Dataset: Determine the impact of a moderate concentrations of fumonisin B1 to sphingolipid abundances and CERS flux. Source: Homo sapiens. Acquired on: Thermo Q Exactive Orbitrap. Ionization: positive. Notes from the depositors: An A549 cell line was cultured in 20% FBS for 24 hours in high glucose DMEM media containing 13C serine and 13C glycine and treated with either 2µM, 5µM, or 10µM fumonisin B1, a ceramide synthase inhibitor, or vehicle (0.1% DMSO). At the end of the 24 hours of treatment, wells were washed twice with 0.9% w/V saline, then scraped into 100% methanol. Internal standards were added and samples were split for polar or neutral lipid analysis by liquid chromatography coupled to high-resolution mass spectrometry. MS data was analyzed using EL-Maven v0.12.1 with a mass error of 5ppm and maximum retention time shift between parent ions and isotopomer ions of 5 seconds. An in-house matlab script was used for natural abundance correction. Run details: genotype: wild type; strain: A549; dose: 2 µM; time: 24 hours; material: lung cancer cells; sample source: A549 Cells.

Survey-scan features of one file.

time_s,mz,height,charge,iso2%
682,793.569,1.1e8,1,12
682,932.623,4.5e6,1,22
682,607.557,3.9e6,1,-
682,880.585,2.9e6,1,-
682,812.541,2.4e6,1,26
682,756.554,4.8e7,1,11
682,738.646,4.0e7,1,10
682,815.551,7.3e6,1,-
682,655.566,5.6e6,1,18
682,818.571,4.6e6,1,15
683,525.537,4.5e7,1,5
683,543.548,1.8e7,1,8
683,729.591,1.3e7,1,15
683,808.576,1.1e7,-,-
683,536.165,7.2e6,1,23
683,822.755,4.9e6,1,-
683,896.770,3.3e6,-,-
684,758.286,8.5e6,1,5
684,756.327,5.1e6,1,6
684,1525.116,4.8e6,1,-
684,565.529,3.7e6,1,-
684,1438.086,3.7e6,1,43
684,507.527,2.9e6,1,-
684,524.531,2.9e6,-,-
684,740.559,2.8e6,1,-
684,369.351,4.2e6,1,-
685,843.585,4.5e6,1,15
685,1488.101,3.4e6,1,-
685,716.559,2.7e6,1,13
685,732.554,1.3e9,1,12
685,732.272,4.1e7,1,4
685,856.585,1.7e7,1,17
685,749.296,1.4e7,1,4
685,754.252,2.1e6,1,-
686,765.525,4.3e6,-,-
686,792.329,2.2e6,1,-
686,521.530,2.0e6,1,-
686,1464.101,7.6e7,1,44
686,1527.122,3.3e6,-,-
686,1437.139,2.5e6,1,-
686,1589.137,2.0e6,1,-
687,707.597,6.0e7,1,8
687,770.570,7.4e6,1,-
687,920.623,2.4e6,1,-
687,705.591,5.5e7,1,-
687,1439.143,3.2e6,1,37
687,631.566,3.2e6,1,-
687,643.566,2.7e6,1,-
688,754.536,3.9e7,1,-
688,690.507,9.3e6,1,38
688,549.488,3.8e6,1,-
688,794.263,3.3e6,1,-
688,1452.101,2.5e6,1,-
688,1422.055,2.1e6,1,75
689,770.510,3.4e6,1,-
689,1466.911,2.8e6,1,64
689,1483.941,3.0e6,1,81
689,796.261,2.5e6,1,-
689,756.541,2.1e6,-,-
689,811.289,2.0e6,1,-
690,1538.117,6.4e6,1,-
690,791.307,5.7e6,1,-
690,774.281,1.1e7,1,5
690,717.591,6.4e6,1,51
691,746.286,2.4e7,1,5
691,1490.117,1.9e7,1,47
691,763.312,4.6e6,1,-
692,806.570,1.2e8,1,-
692,828.551,5.1e6,1,10
692,809.578,3.0e6,-,-
692,819.586,2.9e6,-,-
692,651.567,2.2e6,1,-
692,764.558,7.2e6,1,-
693,1478.118,3.7e6,1,36
693,720.554,6.4e7,1,10
693,780.552,2.2e7,1,-
693,764.522,1.5e7,1,31
693,1514.117,7.5e6,1,-
693,1588.132,2.5e6,1,-
693,623.504,2.5e6,1,-
693,1502.116,2.3e6,1,-
694,716.523,2.1e7,1,-
694,761.579,1.2e7,1,-
694,575.503,5.4e6,1,-
694,1474.082,2.4e6,1,61
694,758.570,5.5e8,1,12
694,782.569,4.6e8,1,-
694,804.551,1.7e7,1,-
694,1564.132,1.2e7,1,56
694,785.578,1.0e7,1,-
695,1540.132,2.3e7,1,54
695,677.335,1.8e7,1,5
695,1516.132,1.5e7,1,45
695,682.290,4.3e6,1,-
696,660.308,7.9e7,1,4
696,690.543,1.1e7,1,-
696,718.529,5.8e6,-,-
696,1504.075,3.1e6,1,54
696,720.365,2.9e6,-,-
696,756.327,2.2e6,-,-
696,722.512,4.3e7,1,16
696,1498.085,5.7e6,1,68
696,1480.076,5.0e6,1,58
696,1522.084,4.2e6,1,70
697,740.523,4.3e7,1,45
697,842.304,2.9e6,-,-
697,788.296,2.3e6,1,-
697,581.493,2.1e6,1,-
697,766.575,1.3e7,1,14
697,599.504,9.4e6,1,12
697,882.601,2.0e6,1,-
697,762.504,2.0e6,1,-
698,832.585,6.0e7,1,15
698,1590.148,4.9e6,1,-
698,854.567,2.6e6,1,-
698,719.532,2.4e6,-,-
698,692.559,2.4e7,1,11
698,710.512,2.5e6,1,20
699,1528.132,2.7e6,1,-
699,657.582,2.5e6,1,-
700,790.539,1.3e7,1,32
700,1567.152,6.3e6,-,-
700,1504.132,5.0e6,1,53
700,746.570,2.2e8,1,11
700,830.567,1.1e7,1,-
700,1493.136,2.8e6,1,-
701,808.585,3.1e8,1,14
701,1554.149,7.0e6,1,47
701,1616.164,4.8e6,1,55
701,1559.180,2.6e6,1,40
701,750.596,2.5e6,-,-
701,751.601,7.4e7,1,10
701,1592.162,4.8e6,1,54
701,1568.161,4.2e6,-,-
701,1525.102,2.0e6,1,56
702,1530.147,3.8e6,1,-
702,704.523,3.0e6,1,-
702,1574.116,2.8e6,1,96
702,1512.101,2.3e6,1,-
702,1532.068,2.6e6,1,105
702,568.535,2.6e6,1,-
703,766.538,8.9e7,1,43
703,625.519,1.5e7,1,9
703,709.554,1.1e7,1,12
703,1550.114,2.9e6,1,74
703,845.601,2.0e6,1,-
703,792.590,7.1e6,-,-
703,858.601,6.3e6,1,17
703,788.520,3.5e6,1,-
704,742.539,1.7e7,1,26
704,674.512,8.6e6,1,11
704,601.519,3.6e6,1,-
705,736.528,2.1e6,1,-
706,784.585,1.9e8,1,13
706,731.607,3.3e7,1,38
706,716.559,2.6e7,1,-
706,1484.921,6.9e6,1,76
706,849.290,4.2e6,1,-
706,820.585,3.1e6,-,-
706,740.556,2.9e6,-,-
706,856.583,2.4e6,-,-
707,832.264,8.5e6,1,5
707,772.585,9.8e7,1,11
707,790.574,1.2e7,1,-
707,1194.819,7.8e6,1,35
707,794.567,4.6e6,1,-
708,1518.148,7.6e6,1,-
708,520.509,2.3e6,1,-
708,1506.149,5.7e6,1,43
708,1542.148,4.5e6,1,-
708,1569.167,3.3e6,-,-
708,1500.096,2.2e6,1,-
708,1480.132,2.1e6,1,40
709,734.570,6.2e8,1,12
709,718.575,7.4e7,1,11
709,1468.133,2.4e7,1,45
709,756.551,2.3e7,1,-
709,730.539,6.1e6,1,-
709,1452.138,5.8e6,1,50
709,792.554,4.1e6,1,-
709,772.527,2.1e6,1,-
709,1482.091,6.1e6,1,-
710,748.528,5.1e7,1,22
710,796.585,1.5e7,1,13
710,1500.142,3.0e6,1,67
710,607.509,2.3e6,1,-
710,770.510,2.1e6,1,-
711,766.574,5.4e7,1,10
711,665.583,5.5e6,1,11
711,692.523,2.5e6,1,40
711,794.596,2.0e6,-,-
711,834.601,5.1e7,1,14
711,754.538,4.5e6,1,-
711,704.559,3.6e6,1,-
711,1485.955,3.2e6,1,98
712,742.575,1.3e7,1,-
712,766.678,1.2e7,1,12
712,1458.091,8.9e6,1,56
712,846.279,4.3e6,1,-
712,1468.926,3.3e6,1,79
